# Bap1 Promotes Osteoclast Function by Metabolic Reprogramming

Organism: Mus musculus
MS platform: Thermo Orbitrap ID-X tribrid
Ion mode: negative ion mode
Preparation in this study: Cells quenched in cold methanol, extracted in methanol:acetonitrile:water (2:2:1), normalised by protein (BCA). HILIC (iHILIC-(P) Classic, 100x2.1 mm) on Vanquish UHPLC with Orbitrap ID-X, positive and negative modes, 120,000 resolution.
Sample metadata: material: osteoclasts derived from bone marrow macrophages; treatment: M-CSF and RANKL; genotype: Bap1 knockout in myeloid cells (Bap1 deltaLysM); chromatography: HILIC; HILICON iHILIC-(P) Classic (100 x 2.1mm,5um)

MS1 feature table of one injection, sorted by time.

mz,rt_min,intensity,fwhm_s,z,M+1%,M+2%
98.025,0.18,4.0e4,11,-,-,-
128.035,0.18,3.2e4,6,-,-,-
126.905,0.18,2.7e4,15,-,-,-
93.001,0.18,1.9e4,6,-,-,-
93.035,0.18,1.1e4,9,-,-,-
137.024,0.18,9.4e3,6,-,-,-
103.015,0.18,8.3e3,6,-,-,-
91.040,0.18,7.1e3,38,-,-,-
100.040,0.18,6.5e3,38,-,-,-
125.899,0.18,5.8e3,13,-,-,-
214.833,0.18,4.5e3,8,-,-,-
103.004,0.18,4.5e3,6,-,-,-
108.045,0.18,2.9e3,23,-,-,-
107.050,0.18,2.8e3,13,-,-,-
115.004,0.18,2.4e3,8,-,-,-
87.020,0.18,2.2e3,15,-,-,-
112.004,0.18,2.2e3,34,-,-,-
165.019,0.18,2.2e3,9,-,-,-
126.056,0.18,2.1e3,36,-,-,-
97.030,0.18,2.1e3,36,-,-,-
95.980,0.22,4.2e4,6,1,12,-
116.934,0.22,3.8e4,9,-,-,-
88.040,0.22,2.2e4,19,-,-,-
74.025,0.22,2.2e4,11,-,-,-
80.965,0.22,2.0e4,11,-,-,-
101.024,0.22,9.3e3,13,-,-,-
125.900,0.22,6.7e3,15,-,-,-
73.029,0.22,6.4e3,38,-,-,-
115.040,0.22,4.4e3,38,-,-,-
212.835,0.22,4.1e3,13,-,-,-
101.061,0.22,3.8e3,38,-,-,-
71.014,0.22,3.0e3,21,-,-,-
148.924,0.22,3.0e3,9,-,-,-
133.041,0.22,2.4e3,38,-,-,-
205.867,0.22,2.3e3,9,-,-,-
142.041,0.22,2.2e3,36,-,-,-
111.009,0.22,2.0e3,34,-,-,-
172.063,0.22,1.8e3,13,-,-,-
203.869,0.22,1.8e3,15,-,-,-
99.009,0.22,1.7e3,15,-,-,-
112.015,0.22,1.7e3,8,-,-,-
240.871,0.22,1.4e3,23,-,-,-
99.020,0.25,2.2e4,21,-,-,-
135.045,0.25,5.5e3,38,-,-,-
113.061,0.25,5.0e3,36,-,-,-
94.030,0.25,3.5e3,38,-,-,-
150.056,0.25,2.4e3,38,-,-,-
141.092,0.25,1.7e3,15,-,-,-
167.071,0.25,1.2e3,32,-,-,-
76.970,0.28,4.0e4,11,-,-,-
95.980,0.28,3.8e4,6,1,14,-
154.947,0.28,2.5e4,15,-,-,-
93.001,0.28,1.6e4,13,-,-,-
243.124,0.28,2.8e3,29,-,-,-
156.998,0.28,2.3e3,32,-,-,-
194.940,0.28,1.8e3,34,-,-,-
245.093,0.28,1.8e3,38,-,-,-
140.035,0.28,1.8e3,36,-,-,-
115.940,0.28,1.4e3,32,-,-,-
211.098,0.28,1.2e3,34,-,-,-
165.041,0.28,1.2e3,9,-,-,-
83.025,0.31,3.4e4,17,1,4,-
128.035,0.31,3.3e4,13,-,-,-
235.954,0.31,9.4e3,34,-,-,-
255.230,0.31,6.5e3,11,-,-,-
102.020,0.31,5.5e3,38,-,-,-
298.914,0.31,4.1e3,34,-,-,-
138.987,0.31,2.3e3,17,-,-,-
201.077,0.31,2.1e3,36,-,-,-
87.004,0.31,2.1e3,36,-,-,-
165.067,0.31,1.8e3,36,-,-,-
145.041,0.31,1.5e3,34,-,-,-
137.061,0.31,1.4e3,38,-,-,-
260.918,0.31,1.4e3,32,-,-,-
125.061,0.31,1.3e3,34,-,-,-
297.917,0.31,1.3e3,17,-,-,-
135.056,0.31,1.3e3,19,-,-,-
176.895,0.31,1.3e3,32,-,-,-
179.054,0.31,1.2e3,30,-,-,-
130.087,0.34,1.6e4,32,-,-,-
585.345,0.34,6.5e3,11,-,-,-
585.339,0.34,6.1e3,9,-,-,-
91.021,0.34,5.8e3,13,-,-,-
110.025,0.34,4.3e3,38,-,-,-
155.046,0.34,3.3e3,38,-,-,-
277.931,0.34,2.9e3,36,-,-,-
440.871,0.34,2.5e3,9,-,-,-
380.905,0.34,2.5e3,34,-,-,-
280.903,0.34,2.2e3,34,-,-,-
186.113,0.34,2.0e3,17,-,-,-
396.866,0.34,1.7e3,17,-,-,-
68.996,0.34,1.6e3,38,-,-,-
199.134,0.34,1.3e3,34,-,-,-
238.128,0.34,1.3e3,34,-,-,-
136.051,0.37,1.9e3,13,-,-,-
439.875,0.37,1.6e3,29,-,-,-
358.881,0.37,1.6e3,27,-,-,-
99.028,0.37,1.5e3,34,-,-,-
133.992,0.37,1.3e3,30,-,-,-
162.031,0.37,1.3e3,36,-,-,-
177.077,0.37,1.3e3,32,-,-,-
75.009,0.40,1.2e4,19,-,-,-
111.020,0.40,8.6e3,38,-,-,-
147.030,0.40,4.2e3,15,-,-,-
125.024,0.40,3.6e3,38,-,-,-
112.040,0.40,3.5e3,38,-,-,-
111.045,0.40,2.3e3,36,-,-,-
292.892,0.40,1.5e3,27,-,-,-
177.067,0.40,1.3e3,36,-,-,-
199.954,0.40,1.2e3,29,-,-,-
129.030,0.44,2.5e3,36,-,-,-
97.066,0.44,2.4e3,36,-,-,-
91.024,0.44,1.4e3,23,-,-,-
87.009,0.47,1.2e4,10,-,-,-
126.905,0.47,1.2e4,8,-,-,-
123.056,0.47,4.5e3,38,-,-,-
255.225,0.47,1.8e3,19,-,-,-
270.889,0.47,1.5e3,27,-,-,-
134.973,0.47,1.3e3,32,-,-,-
414.876,0.47,1.3e3,29,-,-,-
158.036,0.47,1.2e3,25,-,-,-
129.019,0.50,4.3e3,38,-,-,-
275.935,0.50,4.0e3,36,-,-,-
440.873,0.50,2.9e3,23,-,-,-
380.906,0.50,2.9e3,15,-,-,-
350.860,0.50,2.3e3,32,-,-,-
336.327,0.50,2.1e3,36,-,-,-
518.850,0.50,1.5e3,21,-,-,-
121.041,0.53,1.1e4,13,-,-,-
93.001,0.53,1.1e4,19,-,-,-
232.925,0.53,5.5e3,36,-,-,-
136.040,0.53,4.3e3,38,-,-,-
197.958,0.53,3.2e3,34,-,-,-
156.001,0.53,2.8e3,34,-,-,-
196.903,0.53,2.6e3,31,-,-,-
161.082,0.53,1.7e3,32,-,-,-
154.947,0.56,2.7e4,17,-,-,-
172.958,0.56,2.6e4,36,-,-,-
96.977,0.56,2.3e4,13,-,-,-
99.926,0.56,1.8e4,29,-,-,-
82.041,0.56,7.6e3,38,-,-,-
167.058,0.56,4.7e3,38,-,-,-
154.087,0.56,3.9e3,36,-,-,-
156.066,0.56,2.7e3,38,-,-,-
144.057,0.56,1.7e3,36,-,-,-
155.947,0.60,2.7e3,34,-,-,-
100.926,0.60,1.7e3,21,-,-,-
159.103,0.60,1.4e3,32,-,-,-
94.986,0.60,1.2e3,19,-,-,-
336.898,0.63,1.4e4,32,1,18,-
192.911,0.63,4.7e3,32,-,-,-
94.983,0.63,3.9e3,13,-,-,-
113.055,0.63,2.1e3,36,-,-,-
439.878,0.63,1.8e3,19,-,-,-
229.072,0.63,1.8e3,36,-,-,-
94.985,0.63,1.7e3,27,-,-,-
117.030,0.63,1.6e3,38,-,-,-
131.091,0.63,1.3e3,34,-,-,-
182.989,0.63,1.2e3,17,-,-,-
94.013,0.63,1.2e3,36,-,-,-
241.145,0.63,1.2e3,30,-,-,-
128.035,0.66,3.3e4,19,1,5,11
272.883,0.66,2.5e4,34,-,-,-
276.932,0.66,1.6e4,36,-,-,-
195.906,0.66,1.6e4,34,-,-,-
97.041,0.66,7.6e3,38,-,-,-
99.045,0.66,5.1e3,38,-,-,-
208.935,0.66,5.0e3,34,-,-,-
273.883,0.66,4.8e3,34,-,-,-
114.934,0.66,4.6e3,34,-,-,-
257.925,0.66,3.8e3,34,-,-,-
118.041,0.66,3.6e3,38,-,-,-
335.902,0.66,3.5e3,32,-,-,-
440.873,0.66,3.2e3,13,1,42,-
325.185,0.66,3.1e3,19,-,-,-
173.957,0.66,2.8e3,34,-,-,-
156.041,0.66,2.6e3,36,-,-,-
158.082,0.66,2.2e3,38,-,-,-
196.904,0.66,1.6e3,29,-,-,-
115.921,0.66,1.6e3,32,-,-,-
94.005,0.66,1.5e3,34,-,-,-
126.020,0.66,1.4e3,36,-,-,-
153.092,0.66,1.3e3,34,-,-,-
242.961,0.66,1.2e3,32,-,-,-
92.034,0.66,1.2e3,23,-,-,-
170.046,0.66,1.2e3,23,-,-,-
258.921,0.69,1.5e4,36,-,-,-
198.954,0.69,1.2e4,38,-,-,-
117.929,0.69,1.1e4,36,-,-,-
170.997,0.69,7.3e3,36,-,-,-
127.015,0.69,5.6e3,38,-,-,-
164.035,0.69,2.4e3,38,-,-,-
259.921,0.69,2.4e3,32,-,-,-
136.077,0.69,2.0e3,38,-,-,-
379.909,0.69,1.6e3,32,-,-,-
184.061,0.69,1.4e3,34,-,-,-
131.071,0.69,1.4e3,8,-,-,-
118.927,0.72,2.9e3,36,-,-,-
210.932,0.72,2.0e3,31,-,-,-
227.129,0.72,1.3e3,34,-,-,-
146.046,0.76,3.5e3,38,-,-,-
173.045,0.76,2.8e3,36,-,-,-
101.036,0.76,2.7e3,38,-,-,-
117.056,0.76,2.5e3,38,-,-,-
237.092,0.76,2.4e3,21,-,-,-
253.087,0.76,2.1e3,11,-,-,-
272.120,0.82,4.1e4,9,-,-,-
115.051,0.82,1.8e4,52,-,-,-
117.019,0.82,1.8e4,46,-,-,-
118.051,0.82,1.2e4,14,-,-,-
528.273,0.84,4.1e4,7,-,-,-
249.153,0.84,3.7e4,7,-,-,-
809.520,0.84,3.3e4,8,-,-,-
272.124,0.84,2.8e4,7,-,-,-
319.158,0.84,2.2e4,8,-,-,-
88.004,0.84,1.3e4,78,-,-,-
557.288,0.87,3.9e4,7,-,-,-
793.497,0.87,3.7e4,8,-,-,-
911.560,0.87,3.6e4,8,-,-,-
233.155,0.87,3.5e4,7,-,-,-
132.020,0.87,3.4e4,12,-,-,-
313.238,0.87,3.4e4,8,-,-,-
295.228,0.87,3.2e4,10,-,-,-
243.197,0.87,3.1e4,10,-,-,-
314.216,0.87,2.5e4,8,-,-,-
116.025,0.87,2.5e4,12,-,-,-
121.041,0.87,2.4e4,76,-,-,-
237.125,0.87,2.4e4,39,-,-,-
96.977,0.87,2.4e4,31,-,-,-
285.134,0.87,2.0e4,10,-,-,-
70.816,0.90,3.7e4,7,-,-,-
229.145,0.90,3.7e4,12,-,-,-
782.496,0.90,3.6e4,7,-,-,-
315.254,0.90,3.5e4,8,-,-,-
119.025,0.90,3.2e4,8,-,-,-
758.494,0.90,2.8e4,7,-,-,-
251.202,0.90,2.8e4,7,-,-,-
227.165,0.90,2.2e4,12,-,-,-
285.207,0.90,2.2e4,8,-,-,-
215.165,0.90,1.9e4,10,-,-,-
169.123,0.93,4.1e4,7,-,-,-
227.129,0.93,3.9e4,8,-,-,-
215.129,0.93,3.5e4,10,-,-,-
213.150,0.93,3.2e4,8,-,-,-
299.201,0.93,2.9e4,12,-,-,-
153.092,0.93,2.2e4,8,-,-,-
178.027,0.93,2.1e4,10,-,-,-
255.161,0.93,2.1e4,8,-,-,-
271.192,0.93,1.3e4,10,-,-,-
183.139,0.95,3.4e4,7,-,-,-
213.113,0.95,2.6e4,10,-,-,-
241.108,0.95,1.9e4,7,-,-,-
197.118,0.95,1.6e4,15,-,-,-
522.284,0.98,4.2e4,7,-,-,-
169.098,0.98,3.8e4,8,-,-,-
145.087,0.98,3.6e4,8,-,-,-
127.015,0.98,3.0e4,7,-,-,-
315.181,0.98,2.4e4,5,-,-,-
175.097,0.98,2.0e4,7,-,-,-
199.007,0.98,1.4e4,8,-,-,-
330.203,1.01,3.9e4,7,-,-,-
187.134,1.01,3.0e4,15,-,-,-
286.177,1.01,3.0e4,15,-,-,-
746.506,1.01,2.9e4,17,-,-,-
93.035,1.01,2.9e4,8,-,-,-
738.507,1.01,2.6e4,5,1,49,-
199.098,1.01,2.4e4,12,-,-,-
724.523,1.01,1.6e4,8,-,-,-
229.108,1.01,1.3e4,13,-,-,-
411.262,1.01,1.3e4,8,-,-,-
127.076,1.01,1.2e4,13,-,-,-
300.157,1.01,1.0e4,13,-,-,-
197.082,1.01,9.1e3,10,-,-,-
181.087,1.01,6.2e3,17,-,-,-
183.103,1.04,4.3e4,8,-,-,-
173.082,1.04,3.6e4,10,-,-,-
658.353,1.04,3.5e4,8,-,-,-
155.082,1.04,2.7e4,5,-,-,-
712.296,1.04,2.7e4,7,-,-,-
245.140,1.04,2.1e4,10,-,-,-
684.264,1.04,2.1e4,7,-,-,-
485.069,1.04,1.9e4,7,-,-,-
187.061,1.04,1.8e4,10,-,-,-
201.077,1.04,1.8e4,10,-,-,-
217.108,1.04,1.4e4,13,-,-,-
682.285,1.04,1.4e4,7,-,-,-
213.077,1.04,5.7e3,27,-,-,-
329.047,1.06,3.8e4,5,-,-,-
159.066,1.06,3.7e4,15,-,-,-
285.223,1.06,3.4e4,7,-,-,-
214.833,1.06,3.3e4,5,-,-,-
135.971,1.06,3.3e4,7,-,-,-
205.867,1.06,3.0e4,5,-,-,-
171.066,1.06,2.9e4,15,-,-,-
169.087,1.06,2.8e4,15,-,-,-
223.028,1.06,2.5e4,8,-,-,-
239.060,1.06,2.3e4,13,-,-,-
172.098,1.06,2.1e4,7,-,-,-
215.093,1.06,2.1e4,22,-,-,-
403.307,1.06,1.9e4,7,-,-,-
146.926,1.06,1.8e4,5,-,-,-
113.061,1.06,1.8e4,13,-,-,-
526.167,1.06,1.5e4,7,-,-,-
96.009,1.06,1.5e4,12,-,-,-
161.082,1.06,1.4e4,18,-,-,-
207.030,1.06,1.4e4,7,-,-,-
585.343,1.06,1.2e4,8,-,-,-
245.103,1.06,8.2e3,17,-,-,-
247.044,1.09,4.0e4,5,-,-,-
356.280,1.09,3.8e4,7,-,-,-
375.275,1.09,3.7e4,7,-,-,-
361.187,1.09,3.7e4,7,-,-,-
316.188,1.09,3.6e4,8,-,-,-
185.082,1.09,3.3e4,22,-,-,-
400.307,1.09,2.9e4,7,-,-,-
219.103,1.09,2.9e4,7,-,-,-
247.170,1.09,2.9e4,7,-,-,-
211.134,1.09,2.8e4,8,-,-,-
262.579,1.09,2.6e4,7,-,-,-
133.066,1.09,2.6e4,7,-,-,-
846.589,1.09,2.5e4,10,1,57,-
212.835,1.09,2.5e4,7,3,51,-
125.900,1.09,2.4e4,12,-,-,-
458.262,1.09,2.2e4,8,-,-,-
384.312,1.09,2.0e4,7,-,-,-
125.899,1.09,1.8e4,12,-,-,-
387.225,1.09,1.5e4,12,-,-,-
395.244,1.09,1.5e4,7,-,-,-
826.555,1.09,1.4e4,12,-,-,-
894.589,1.09,1.2e4,12,-,-,-
417.251,1.09,1.1e4,8,-,-,-
97.030,1.09,9.9e3,10,-,-,-
868.574,1.12,3.9e4,13,1,84,85
197.097,1.12,3.7e4,7,-,-,-
243.160,1.12,3.7e4,7,-,-,-
818.551,1.12,3.6e4,12,1,47,-
843.551,1.12,3.1e4,13,1,62,-
272.162,1.12,2.7e4,8,-,-,-
468.283,1.12,2.6e4,8,-,-,-
233.103,1.12,2.3e4,12,-,-,-
163.113,1.12,2.3e4,7,-,-,-
793.547,1.12,2.3e4,15,1,60,-
130.087,1.12,2.2e4,51,-,-,-
552.274,1.12,2.2e4,10,-,-,-
193.087,1.12,2.1e4,12,-,-,-
227.093,1.12,1.7e4,12,-,-,-
353.117,1.12,1.3e4,7,-,-,-
113.036,1.12,1.1e4,12,-,-,-
806.553,1.12,1.1e4,5,-,-,-
526.258,1.12,8.9e3,7,-,-,-
113.024,1.12,8.9e3,29,-,-,-
97.066,1.12,8.3e3,19,-,-,-
141.056,1.12,6.0e3,12,-,-,-
194.013,1.15,3.3e4,8,-,-,-
171.121,1.15,2.8e4,7,-,-,-
74.025,1.15,2.7e4,72,-,-,-
846.579,1.15,2.5e4,7,1,57,-
840.544,1.15,2.3e4,12,-,-,-
138.020,1.15,2.2e4,7,-,-,-
335.110,1.15,2.2e4,7,-,-,-
149.009,1.15,2.2e4,10,-,-,-
821.568,1.15,1.8e4,15,-,-,-
219.031,1.15,1.8e4,7,-,-,-
866.559,1.15,1.6e4,13,-,-,-
506.289,1.15,1.5e4,8,-,-,-
178.062,1.15,1.4e4,12,-,-,-
237.092,1.15,1.4e4,12,-,-,-
130.041,1.15,1.3e4,23,-,-,-
854.595,1.15,1.3e4,10,-,-,-
554.325,1.15,1.3e4,7,-,-,-
790.520,1.15,1.3e4,10,-,-,-
371.059,1.15,1.2e4,7,-,-,-
206.082,1.15,1.2e4,10,-,-,-
480.274,1.15,1.2e4,8,-,-,-
139.051,1.15,9.9e3,15,-,-,-
814.523,1.15,7.9e3,8,-,-,-
287.150,1.15,7.7e3,13,-,-,-
767.522,1.15,7.7e3,7,-,-,-
470.262,1.15,6.7e3,8,-,-,-
133.050,1.15,6.4e3,25,-,-,-
350.172,1.15,6.3e3,12,-,-,-
157.051,1.18,2.5e4,13,-,-,-
200.129,1.18,2.3e4,8,-,-,-
357.214,1.18,2.3e4,15,-,-,-
179.054,1.18,1.9e4,8,-,-,-
99.045,1.18,1.6e4,13,-,-,-
343.198,1.18,1.4e4,13,-,-,-
116.072,1.18,1.2e4,35,-,-,-
216.031,1.18,1.1e4,7,-,-,-
82.041,1.18,8.2e3,37,-,-,-
79.030,1.18,7.6e3,13,-,-,-
115.030,1.18,6.7e3,8,-,-,-
462.299,1.21,4.1e4,8,-,-,-
171.023,1.21,3.9e4,7,-,-,-
403.220,1.21,3.8e4,8,-,-,-
302.171,1.21,2.4e4,15,-,-,-
337.090,1.21,2.3e4,10,-,-,-
464.315,1.21,2.1e4,8,-,-,-
96.977,1.21,2.0e4,20,-,-,-
136.040,1.21,1.7e4,10,-,-,-
